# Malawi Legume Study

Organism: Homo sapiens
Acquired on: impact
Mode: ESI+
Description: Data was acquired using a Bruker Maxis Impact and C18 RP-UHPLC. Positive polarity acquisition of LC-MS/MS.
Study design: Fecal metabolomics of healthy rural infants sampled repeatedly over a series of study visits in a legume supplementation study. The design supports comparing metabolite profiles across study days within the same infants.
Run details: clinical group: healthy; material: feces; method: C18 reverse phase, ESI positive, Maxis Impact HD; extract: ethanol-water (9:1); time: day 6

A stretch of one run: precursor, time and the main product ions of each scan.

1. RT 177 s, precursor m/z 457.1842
| Mass | height |
| ----- | ----- |
| 332.0991 | 999 |
| 333.0947 | 237 |
| 228.0773 | 135 |
| 314.0881 | 135 |
| 164.0702 | 98 |
| 271.0872 | 78 |
| 281.1599 | 73 |
| 320.1089 | 69 |
| 350.8568 | 67 |
| 136.0715 | 64 |
| 357.6683 | 62 |
| 232.1614 | 60 |
| 450.7438 | 58 |
| 452.9431 | 58 |
| 172.0872 | 56 |
| 389.8947 | 56 |
| 420.2443 | 56 |
| 128.1081 | 55 |
| 382.3604 | 55 |
| 111.0594 | 53 |
| 450.5373 | 51 |
| 378.4442 | 49 |
| 439.3959 | 49 |
| 219.0233 | 47 |
| 233.1424 | 47 |
| 331.9557 | 47 |
| 413.1133 | 47 |
| 258.0590 | 45 |

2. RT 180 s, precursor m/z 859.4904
| Mass | height |
| ----- | ----- |
| 859.4965 | 999 |
| 197.1265 | 470 |
| 169.1320 | 397 |
| 643.3829 | 375 |
| 217.1164 | 363 |
| 296.1989 | 310 |
| 219.1517 | 207 |
| 298.1757 | 205 |
| 316.1900 | 190 |
| 544.3245 | 156 |
| 644.3829 | 154 |
| 401.2197 | 127 |
| 285.1187 | 124 |
| 220.1515 | 115 |
| 496.3128 | 115 |
| 181.0987 | 112 |
| 247.1461 | 105 |
| 622.3046 | 105 |
| 638.6359 | 100 |
| 297.2029 | 97 |
| 348.1941 | 97 |
| 402.2458 | 97 |
| 733.3350 | 97 |
| 563.6467 | 90 |
| 726.0221 | 88 |
| 115.0858 | 83 |
| 416.1529 | 80 |
| 422.0901 | 78 |

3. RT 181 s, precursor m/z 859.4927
| Mass | height |
| ----- | ----- |
| 859.4975 | 999 |
| 197.1304 | 260 |
| 643.3893 | 244 |
| 217.1188 | 235 |
| 169.1328 | 205 |
| 298.1852 | 172 |
| 219.1499 | 166 |
| 544.3108 | 155 |
| 512.3005 | 144 |
| 335.0511 | 127 |
| 625.3611 | 122 |
| 732.9351 | 122 |
| 497.3058 | 116 |
| 337.1188 | 113 |
| 516.3254 | 111 |
| 316.1829 | 108 |
| 397.2236 | 105 |
| 369.2543 | 91 |
| 702.9947 | 89 |
| 836.2115 | 89 |
| 857.9512 | 89 |
| 199.1433 | 86 |
| 545.3125 | 86 |
| 687.3837 | 86 |
| 296.1639 | 83 |
| 417.2206 | 83 |
| 516.3749 | 83 |
| 533.1253 | 83 |

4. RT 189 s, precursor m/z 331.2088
| Mass | height |
| ----- | ----- |
| 331.2089 | 999 |
| 329.1944 | 218 |
| 149.0608 | 93 |
| 236.9932 | 48 |
| 126.0332 | 45 |
| 275.2019 | 44 |
| 213.0213 | 39 |
| 315.0836 | 38 |
| 157.0098 | 37 |
| 309.1909 | 36 |
| 294.1735 | 35 |
| 238.8770 | 34 |
| 234.0750 | 33 |
| 294.0066 | 33 |
| 203.0750 | 31 |
| 271.1507 | 31 |
| 137.0551 | 29 |
| 180.0979 | 28 |
| 209.0967 | 28 |
| 329.1427 | 28 |
| 113.0945 | 27 |
| 273.0849 | 27 |
| 317.0195 | 27 |
| 239.1587 | 26 |
| 262.9317 | 26 |
| 266.0884 | 26 |
| 75.0441 | 25 |
| 175.0407 | 25 |

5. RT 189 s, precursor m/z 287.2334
| Mass | height |
| ----- | ----- |
| 184.1699 | 999 |
| 185.1732 | 176 |
| 216.9514 | 125 |
| 269.7047 | 97 |
| 248.9318 | 95 |
| 285.1824 | 95 |
| 284.0618 | 92 |
| 119.9512 | 89 |
| 265.0403 | 79 |
| 223.1382 | 76 |
| 185.1357 | 73 |
| 222.1214 | 73 |
| 162.1127 | 70 |
| 260.0416 | 70 |
| 140.0653 | 68 |
| 170.9625 | 65 |
| 226.1410 | 65 |
| 179.0302 | 62 |
| 225.1121 | 62 |
| 280.9417 | 62 |
| 237.0107 | 60 |
| 114.1004 | 57 |
| 160.1312 | 57 |
| 174.9488 | 57 |
| 146.9988 | 54 |
| 162.0085 | 54 |
| 213.0473 | 54 |
| 274.1463 | 54 |

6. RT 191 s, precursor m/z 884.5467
| Mass | height |
| ----- | ----- |
| 884.5438 | 999 |
| 658.3828 | 438 |
| 199.1090 | 258 |
| 181.0986 | 250 |
| 659.3738 | 188 |
| 227.1819 | 142 |
| 716.4676 | 118 |
| 520.3791 | 110 |
| 641.3508 | 97 |
| 709.6243 | 91 |
| 182.1614 | 89 |
| 777.8820 | 89 |
| 842.1765 | 89 |
| 882.4626 | 89 |
| 340.0735 | 86 |
| 457.2315 | 86 |
| 200.0437 | 83 |
| 215.1375 | 83 |
| 427.4890 | 81 |
| 666.9579 | 81 |
| 285.2111 | 78 |
| 629.2462 | 78 |
| 720.8110 | 78 |
| 229.1179 | 75 |
| 233.1769 | 75 |
| 642.3577 | 75 |
| 200.1079 | 72 |
| 504.2290 | 70 |

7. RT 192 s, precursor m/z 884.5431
| Mass | height |
| ----- | ----- |
| 884.5480 | 999 |
| 181.0964 | 413 |
| 658.3842 | 405 |
| 294.1814 | 339 |
| 199.1048 | 151 |
| 425.2619 | 146 |
| 284.1959 | 143 |
| 155.0913 | 138 |
| 426.2448 | 127 |
| 545.2977 | 118 |
| 521.3486 | 113 |
| 690.8583 | 113 |
| 659.3982 | 110 |
| 659.3665 | 105 |
| 812.1730 | 105 |
| 171.1119 | 99 |
| 314.0903 | 99 |
| 775.5461 | 99 |
| 641.3804 | 96 |
| 466.2589 | 94 |
| 495.9870 | 94 |
| 285.1686 | 91 |
| 408.2729 | 91 |
| 755.0528 | 91 |
| 760.6804 | 91 |
| 339.2253 | 88 |
| 626.9166 | 88 |
| 187.1456 | 85 |

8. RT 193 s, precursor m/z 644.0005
| Mass | height |
| ----- | ----- |
| 625.0693 | 999 |
| 635.9070 | 952 |
| 219.1108 | 883 |
| 300.1184 | 859 |
| 641.4170 | 813 |
| 564.6425 | 790 |
| 514.3515 | 767 |
| 342.1517 | 743 |
| 217.0029 | 720 |
| 306.0943 | 720 |
| 348.9796 | 720 |
| 494.3894 | 720 |
| 530.3333 | 720 |
| 134.0968 | 697 |
| 375.1220 | 697 |
| 414.7747 | 674 |
| 470.9719 | 674 |
| 518.4635 | 674 |
| 456.0083 | 650 |
| 557.4258 | 627 |
| 628.3784 | 627 |
| 275.0764 | 604 |
| 406.2485 | 604 |
| 422.8876 | 604 |
| 640.9831 | 604 |
| 501.9640 | 581 |
| 124.0870 | 557 |
| 399.2401 | 557 |

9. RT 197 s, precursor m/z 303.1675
| Mass | height |
| ----- | ----- |
| 180.1018 | 999 |
| 303.1690 | 288 |
| 124.0767 | 181 |
| 284.6855 | 92 |
| 257.1309 | 88 |
| 207.0132 | 78 |
| 285.0936 | 75 |
| 86.0688 | 69 |
| 99.0493 | 65 |
| 267.0599 | 62 |
| 181.1005 | 56 |
| 232.1228 | 56 |
| 232.1596 | 52 |
| 270.9113 | 51 |
| 285.7184 | 51 |
| 95.0511 | 49 |
| 99.9608 | 49 |
| 130.0819 | 47 |
| 237.0916 | 47 |
| 136.0765 | 44 |
| 212.1169 | 44 |
| 292.8988 | 44 |
| 296.9048 | 44 |
| 108.0870 | 42 |
| 162.0554 | 41 |
| 179.0996 | 41 |
| 186.9943 | 41 |
| 263.0060 | 41 |

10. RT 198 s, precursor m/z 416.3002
| Mass | height |
| ----- | ----- |
| 416.3016 | 999 |
| 140.0695 | 104 |
| 404.1842 | 71 |
| 332.2224 | 68 |
| 394.4764 | 66 |
| 414.1869 | 63 |
| 344.0266 | 62 |
| 336.6836 | 60 |
| 187.0967 | 57 |
| 201.1284 | 56 |
| 375.0115 | 53 |
| 387.8991 | 53 |
| 413.2571 | 50 |
| 316.1090 | 48 |
| 409.7499 | 48 |
| 414.1573 | 48 |
| 326.9891 | 47 |
| 363.2487 | 47 |
| 139.1161 | 45 |
| 191.1776 | 44 |
| 244.0841 | 44 |
| 271.1093 | 44 |
| 282.1448 | 44 |
| 256.1665 | 42 |
| 383.2959 | 42 |
| 277.1072 | 41 |
| 346.0807 | 41 |
| 362.0805 | 41 |

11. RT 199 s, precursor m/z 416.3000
| Mass | height |
| ----- | ----- |
| 416.2990 | 999 |
| 143.1162 | 103 |
| 406.2435 | 99 |
| 125.0954 | 80 |
| 359.1209 | 80 |
| 234.0687 | 67 |
| 324.1691 | 67 |
| 149.1191 | 64 |
| 223.0082 | 64 |
| 205.0911 | 62 |
| 292.1398 | 62 |
| 298.0191 | 62 |
| 350.8924 | 62 |
| 391.1018 | 62 |
| 171.0661 | 60 |
| 308.0626 | 60 |
| 356.3770 | 60 |
| 409.2107 | 60 |
| 414.2101 | 60 |
| 176.0808 | 57 |
| 206.0767 | 57 |
| 250.1761 | 57 |
| 374.0959 | 57 |
| 139.0554 | 55 |
| 155.1188 | 55 |
| 229.8972 | 55 |
| 249.8276 | 55 |
| 324.2486 | 55 |

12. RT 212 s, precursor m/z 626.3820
| Mass | height |
| ----- | ----- |
| 623.0309 | 999 |
| 624.0340 | 421 |
| 622.0253 | 206 |
| 394.9698 | 144 |
| 541.0173 | 133 |
| 89.0601 | 109 |
| 331.9497 | 104 |
| 333.9476 | 98 |
| 245.9359 | 77 |
| 287.9505 | 77 |
| 351.9553 | 75 |
| 477.0060 | 75 |
| 221.1396 | 71 |
| 271.9231 | 71 |
| 515.5938 | 69 |
| 624.8628 | 69 |
| 155.0988 | 67 |
| 161.1170 | 66 |
| 373.9648 | 66 |
| 476.1734 | 66 |
| 206.0924 | 62 |
| 289.9456 | 62 |
| 617.3163 | 62 |
| 354.2419 | 60 |
| 501.1866 | 60 |
| 160.1017 | 58 |
| 456.9948 | 58 |
| 470.9342 | 58 |

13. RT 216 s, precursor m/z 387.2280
| Mass | height |
| ----- | ----- |
| 371.2527 | 999 |
| 324.1127 | 871 |
| 227.1500 | 765 |
| 293.0357 | 723 |
| 275.0380 | 702 |
| 369.1154 | 702 |
| 167.1085 | 680 |
| 264.0276 | 680 |
| 351.0136 | 680 |
| 306.9630 | 638 |
| 371.1794 | 638 |
| 196.1098 | 617 |
| 349.1591 | 617 |
| 378.6759 | 595 |
| 195.1479 | 574 |
| 316.1294 | 574 |
| 339.2171 | 574 |
| 194.0934 | 553 |
| 126.0890 | 531 |
| 212.9095 | 531 |
| 237.0862 | 531 |
| 113.0348 | 510 |
| 163.1089 | 510 |
| 204.9265 | 510 |
| 175.1349 | 489 |
| 246.9630 | 489 |
| 319.9506 | 489 |
| 258.9278 | 468 |

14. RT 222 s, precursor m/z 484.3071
| Mass | height |
| ----- | ----- |
| 484.3045 | 999 |
| 466.2987 | 51 |
| 210.1399 | 48 |
| 234.1459 | 38 |
| 238.7782 | 37 |
| 350.2071 | 30 |
| 257.1343 | 28 |
| 233.1384 | 27 |
| 168.0984 | 25 |
| 356.1002 | 25 |
| 194.1181 | 24 |
| 198.1265 | 22 |
| 270.1496 | 22 |
| 232.1342 | 21 |
| 299.9277 | 21 |
| 308.1693 | 21 |
| 89.0581 | 20 |
| 445.2604 | 20 |
| 335.1682 | 19 |
| 482.2421 | 19 |
| 207.1161 | 19 |
| 303.1506 | 19 |
| 215.1694 | 18 |
| 311.1728 | 18 |
| 181.1101 | 17 |
| 212.1456 | 17 |
| 188.1408 | 17 |
| 223.9297 | 17 |

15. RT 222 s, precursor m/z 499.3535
| Mass | height |
| ----- | ----- |
| 499.3548 | 999 |
| 424.1175 | 105 |
| 451.3318 | 105 |
| 223.1687 | 100 |
| 132.1021 | 86 |
| 313.2373 | 83 |
| 399.0761 | 76 |
| 209.1669 | 74 |
| 313.0558 | 69 |
| 331.0105 | 69 |
| 359.1969 | 69 |
| 434.0633 | 69 |
| 120.0775 | 67 |
| 188.8145 | 67 |
| 162.1388 | 64 |
| 177.1245 | 64 |
| 206.9336 | 64 |
| 237.0376 | 64 |
| 275.0937 | 64 |
| 164.1311 | 62 |
| 330.1825 | 62 |
| 352.1173 | 62 |
| 468.7453 | 62 |
| 481.3068 | 62 |
| 497.7629 | 62 |
| 190.1436 | 59 |
| 225.0391 | 59 |
| 278.0992 | 59 |

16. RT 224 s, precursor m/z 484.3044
| Mass | height |
| ----- | ----- |
| 484.3068 | 999 |
| 218.1174 | 88 |
| 424.2905 | 56 |
| 178.0379 | 55 |
| 188.1412 | 54 |
| 180.1030 | 51 |
| 288.1329 | 48 |
| 140.0678 | 43 |
| 325.1318 | 40 |
| 467.7194 | 40 |
| 159.1162 | 35 |
| 434.7125 | 35 |
| 220.9778 | 34 |
| 266.1465 | 34 |
| 295.9370 | 34 |
| 323.1347 | 33 |
| 444.3575 | 33 |
| 146.1227 | 32 |
| 314.1184 | 31 |
| 398.3015 | 30 |
| 411.2790 | 30 |
| 207.0997 | 28 |
| 229.1685 | 28 |
| 286.1334 | 28 |
| 198.1247 | 27 |
| 272.1818 | 27 |
| 93.0631 | 26 |
| 210.1355 | 26 |

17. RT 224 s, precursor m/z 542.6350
| Mass | height |
| ----- | ----- |
| 156.0767 | 999 |
| 542.6330 | 611 |
| 528.3483 | 311 |
| 510.3336 | 248 |
| 110.0689 | 234 |
| 166.0950 | 230 |
| 540.6278 | 210 |
| 133.0831 | 203 |
| 155.0991 | 189 |
| 246.1456 | 161 |
| 124.0794 | 154 |
| 427.0957 | 150 |
| 177.1118 | 140 |
| 499.2892 | 122 |
| 107.0686 | 115 |
| 309.1899 | 115 |
| 539.0694 | 115 |
| 279.8222 | 112 |
| 177.0699 | 108 |
| 492.0886 | 108 |
| 192.0501 | 105 |
| 475.2287 | 105 |
| 324.2686 | 101 |
| 336.9920 | 101 |
| 382.1300 | 101 |
| 406.2193 | 101 |
| 473.8595 | 101 |
| 531.1840 | 101 |

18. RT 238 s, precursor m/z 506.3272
| Mass | height |
| ----- | ----- |
| 506.3254 | 999 |
| 493.2404 | 138 |
| 493.7389 | 95 |
| 170.9964 | 86 |
| 355.2760 | 86 |
| 197.1326 | 83 |
| 295.1974 | 77 |
| 493.1928 | 63 |
| 495.4707 | 61 |
| 485.3109 | 55 |
| 335.0287 | 53 |
| 482.9674 | 52 |
| 123.1163 | 49 |
| 157.0991 | 47 |
| 353.2553 | 47 |
| 201.1480 | 45 |
| 228.1334 | 45 |
| 425.1667 | 45 |
| 442.9758 | 45 |
| 477.0182 | 45 |
| 356.2632 | 44 |
| 389.1127 | 44 |
| 448.0209 | 44 |
| 455.1112 | 44 |
| 457.7773 | 44 |
| 240.1437 | 42 |
| 136.1130 | 41 |
| 185.0116 | 41 |

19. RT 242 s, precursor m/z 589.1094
| Mass | height |
| ----- | ----- |
| 89.0584 | 999 |
| 133.0860 | 952 |
| 177.1127 | 605 |
| 343.1653 | 587 |
| 124.0796 | 561 |
| 344.1672 | 353 |
| 155.0998 | 305 |
| 199.1253 | 293 |
| 221.1408 | 293 |
| 146.0923 | 275 |
| 243.1530 | 275 |
| 265.1654 | 246 |
| 466.2263 | 241 |
| 168.1043 | 195 |
| 587.2871 | 185 |
| 464.2226 | 180 |
| 346.1948 | 170 |
| 188.1028 | 163 |
| 102.0641 | 159 |
| 80.0569 | 129 |
| 131.0707 | 125 |
| 161.1176 | 120 |
| 304.1698 | 110 |
| 111.0741 | 102 |
| 113.0592 | 88 |
| 289.1622 | 88 |
| 87.0428 | 87 |
| 465.2291 | 87 |

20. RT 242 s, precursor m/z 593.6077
| Mass | height |
| ----- | ----- |
| 343.1655 | 999 |
| 591.3152 | 533 |
| 89.0596 | 357 |
| 133.0859 | 240 |
| 177.1072 | 159 |
| 232.1319 | 119 |
| 344.1659 | 117 |
| 210.1148 | 108 |
| 279.8163 | 91 |
| 509.1886 | 82 |
| 126.0542 | 81 |
| 164.0718 | 80 |
| 188.0994 | 75 |
| 204.0867 | 74 |
| 283.1695 | 72 |
| 211.1237 | 71 |
| 166.0870 | 68 |
| 146.0944 | 67 |
| 144.0793 | 65 |
| 153.0750 | 62 |
| 311.1158 | 62 |
| 419.2274 | 62 |
| 131.0330 | 58 |
| 485.0675 | 58 |
| 435.1297 | 57 |
| 467.2469 | 55 |
| 155.0993 | 54 |
| 230.8894 | 54 |

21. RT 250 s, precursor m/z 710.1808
| Mass | height |
| ----- | ----- |
| 177.1112 | 999 |
| 89.0592 | 772 |
| 133.0845 | 707 |
| 155.0995 | 429 |
| 243.1512 | 341 |
| 102.0682 | 325 |
| 199.1231 | 250 |
| 124.0826 | 199 |
| 265.1718 | 181 |
| 221.1399 | 176 |
| 175.0951 | 171 |
| 80.0552 | 151 |
| 190.1141 | 134 |
| 221.1116 | 130 |
| 168.1098 | 128 |
| 215.1432 | 118 |
| 146.0908 | 114 |
| 117.0874 | 95 |
| 441.2771 | 93 |
| 166.0905 | 91 |
| 219.1196 | 91 |
| 342.7049 | 90 |
| 688.9354 | 88 |
| 239.1483 | 77 |
| 343.2059 | 77 |
| 558.7291 | 77 |
| 597.3486 | 77 |
| 607.9541 | 74 |

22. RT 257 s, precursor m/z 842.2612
| Mass | height |
| ----- | ----- |
| 133.0850 | 999 |
| 177.1109 | 848 |
| 89.0589 | 799 |
| 221.1371 | 665 |
| 265.1635 | 342 |
| 243.1528 | 225 |
| 124.0802 | 212 |
| 117.0903 | 205 |
| 146.0923 | 200 |
| 155.1001 | 179 |
| 87.0423 | 176 |
| 131.0703 | 169 |
| 190.1186 | 166 |
| 168.1052 | 134 |
| 309.1853 | 134 |
| 199.1237 | 129 |
| 161.1184 | 124 |
| 210.1140 | 123 |
| 287.1742 | 120 |
| 80.0532 | 119 |
| 144.0766 | 112 |
| 178.1166 | 104 |
| 102.0682 | 94 |
| 234.1510 | 94 |
| 353.2141 | 94 |
| 251.0809 | 87 |
| 90.0634 | 84 |
| 188.1053 | 77 |

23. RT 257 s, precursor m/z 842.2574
| Mass | height |
| ----- | ----- |
| 133.0836 | 999 |
| 89.0576 | 977 |
| 177.1111 | 566 |
| 221.1375 | 464 |
| 146.0918 | 455 |
| 243.1495 | 308 |
| 117.0892 | 268 |
| 113.0578 | 252 |
| 175.0948 | 207 |
| 309.1900 | 190 |
| 265.1576 | 163 |
| 80.0570 | 147 |
| 134.0829 | 134 |
| 190.1207 | 134 |
| 397.2419 | 125 |
| 124.0761 | 123 |
| 168.1021 | 118 |
| 203.1224 | 112 |
| 199.1136 | 107 |
| 90.0619 | 105 |
| 159.0965 | 103 |
| 219.1143 | 103 |
| 485.2856 | 103 |
| 649.1375 | 100 |
| 744.6036 | 100 |
| 740.7938 | 98 |
| 147.0407 | 94 |
| 337.0645 | 94 |

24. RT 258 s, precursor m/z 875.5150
| Mass | height |
| ----- | ----- |
| 133.0854 | 999 |
| 89.0589 | 809 |
| 177.1103 | 684 |
| 221.1376 | 513 |
| 199.1222 | 315 |
| 243.1529 | 303 |
| 124.0807 | 220 |
| 102.0669 | 190 |
| 87.0413 | 183 |
| 873.7585 | 170 |
| 265.1653 | 158 |
| 309.1883 | 156 |
| 188.1012 | 138 |
| 155.0974 | 124 |
| 80.0544 | 111 |
| 190.1167 | 111 |
| 573.3543 | 111 |
| 222.1333 | 96 |
| 90.0598 | 92 |
| 287.1782 | 90 |
| 397.2411 | 90 |
| 134.0889 | 81 |
| 872.7548 | 79 |
| 873.9906 | 77 |
| 146.0924 | 75 |
| 833.4709 | 75 |
| 342.1932 | 74 |
| 315.1918 | 71 |

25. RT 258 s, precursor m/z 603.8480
| Mass | height |
| ----- | ----- |
| 133.0837 | 999 |
| 89.0584 | 910 |
| 177.1100 | 697 |
| 124.0791 | 367 |
| 146.0927 | 296 |
| 102.0661 | 289 |
| 166.0882 | 229 |
| 221.1351 | 225 |
| 168.1054 | 207 |
| 155.0971 | 198 |
| 80.0536 | 195 |
| 87.0430 | 182 |
| 188.1011 | 181 |
| 199.1228 | 169 |
| 144.0750 | 145 |
| 210.1149 | 117 |
| 232.1279 | 95 |
| 243.1469 | 94 |
| 117.0893 | 89 |
| 178.1142 | 70 |
| 134.0876 | 69 |
| 131.0678 | 68 |
| 190.1171 | 66 |
| 276.1505 | 65 |
| 265.1598 | 65 |
| 254.1408 | 60 |
| 175.0924 | 60 |
| 235.7890 | 52 |

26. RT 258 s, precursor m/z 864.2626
| Mass | height |
| ----- | ----- |
| 133.0820 | 999 |
| 221.1355 | 419 |
| 177.1119 | 372 |
| 89.0586 | 246 |
| 146.0923 | 221 |
| 243.1526 | 190 |
| 199.1180 | 152 |
| 324.2042 | 116 |
| 265.1588 | 109 |
| 102.0671 | 104 |
| 862.7425 | 102 |
| 265.1464 | 93 |
| 441.2624 | 82 |
| 113.0615 | 80 |
| 124.0784 | 80 |
| 283.1759 | 78 |
| 168.1036 | 77 |
| 193.1144 | 77 |
| 330.2038 | 73 |
| 161.1133 | 72 |
| 175.0952 | 70 |
| 397.2190 | 70 |
| 529.3203 | 70 |
| 212.1322 | 69 |
| 527.2800 | 68 |
| 855.5010 | 68 |
| 288.1648 | 67 |
| 277.0770 | 65 |

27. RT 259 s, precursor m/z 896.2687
| Mass | height |
| ----- | ----- |
| 133.0833 | 999 |
| 177.1094 | 743 |
| 89.0582 | 722 |
| 87.0425 | 343 |
| 102.0678 | 269 |
| 265.1653 | 266 |
| 243.1510 | 199 |
| 287.1704 | 194 |
| 199.1249 | 164 |
| 124.0800 | 161 |
| 117.0896 | 156 |
| 221.1375 | 152 |
| 168.1051 | 142 |
| 131.0673 | 135 |
| 896.2704 | 129 |
| 353.2104 | 127 |
| 146.0917 | 117 |
| 234.1432 | 104 |
| 309.1867 | 104 |
| 175.0945 | 103 |
| 441.2643 | 87 |
| 745.4063 | 87 |
| 244.1618 | 86 |
| 573.3427 | 81 |
| 125.0831 | 78 |
| 459.2723 | 78 |
| 894.2618 | 78 |
| 135.0994 | 75 |

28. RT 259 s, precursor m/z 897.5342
| Mass | height |
| ----- | ----- |
| 133.0839 | 999 |
| 89.0582 | 880 |
| 177.1106 | 849 |
| 221.1336 | 390 |
| 124.0787 | 286 |
| 168.1032 | 269 |
| 265.1602 | 248 |
| 309.1859 | 237 |
| 117.0895 | 234 |
| 895.7578 | 220 |
| 243.1500 | 203 |
| 353.2123 | 200 |
| 161.1149 | 175 |
| 199.1191 | 167 |
| 283.1702 | 152 |
| 175.0946 | 146 |
| 190.1218 | 142 |
| 146.0913 | 139 |
| 894.7844 | 129 |
| 896.0036 | 114 |
| 155.0947 | 109 |
| 102.0658 | 106 |
| 212.1302 | 95 |
| 895.0336 | 95 |
| 894.2429 | 92 |
| 131.0713 | 83 |
| 397.2487 | 81 |
| 263.1432 | 80 |

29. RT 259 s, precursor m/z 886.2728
| Mass | height |
| ----- | ----- |
| 133.0853 | 999 |
| 177.1103 | 976 |
| 89.0574 | 845 |
| 265.1620 | 399 |
| 221.1329 | 332 |
| 124.0831 | 319 |
| 243.1454 | 298 |
| 353.2150 | 285 |
| 886.2611 | 278 |
| 102.0625 | 271 |
| 168.1069 | 255 |
| 131.0676 | 245 |
| 155.1004 | 238 |
| 117.0890 | 191 |
| 706.9357 | 181 |
| 188.1013 | 178 |
| 80.0515 | 171 |
| 113.0581 | 171 |
| 397.2410 | 161 |
| 265.1026 | 151 |
| 687.6512 | 148 |
| 709.9561 | 144 |
| 748.2207 | 144 |
| 200.0157 | 141 |
| 87.0458 | 127 |
| 385.8483 | 127 |
| 468.2337 | 127 |
| 484.1904 | 127 |

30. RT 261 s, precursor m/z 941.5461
| Mass | height |
| ----- | ----- |
| 133.0815 | 999 |
| 89.0562 | 804 |
| 177.1095 | 750 |
| 243.1472 | 718 |
| 221.1354 | 581 |
| 265.1604 | 394 |
| 124.0763 | 309 |
| 199.1208 | 283 |
| 131.0671 | 229 |
| 87.0411 | 208 |
| 441.2434 | 182 |
| 113.0541 | 180 |
| 939.7884 | 175 |
| 175.0932 | 166 |
| 397.2324 | 166 |
| 245.1354 | 156 |
| 309.1821 | 151 |
| 219.1188 | 149 |
| 190.1162 | 147 |
| 359.1884 | 145 |
| 80.0530 | 143 |
| 146.0889 | 132 |
| 855.5011 | 132 |
| 353.2020 | 128 |
| 801.4656 | 125 |
| 937.5585 | 119 |
| 254.1396 | 115 |
| 939.0314 | 115 |
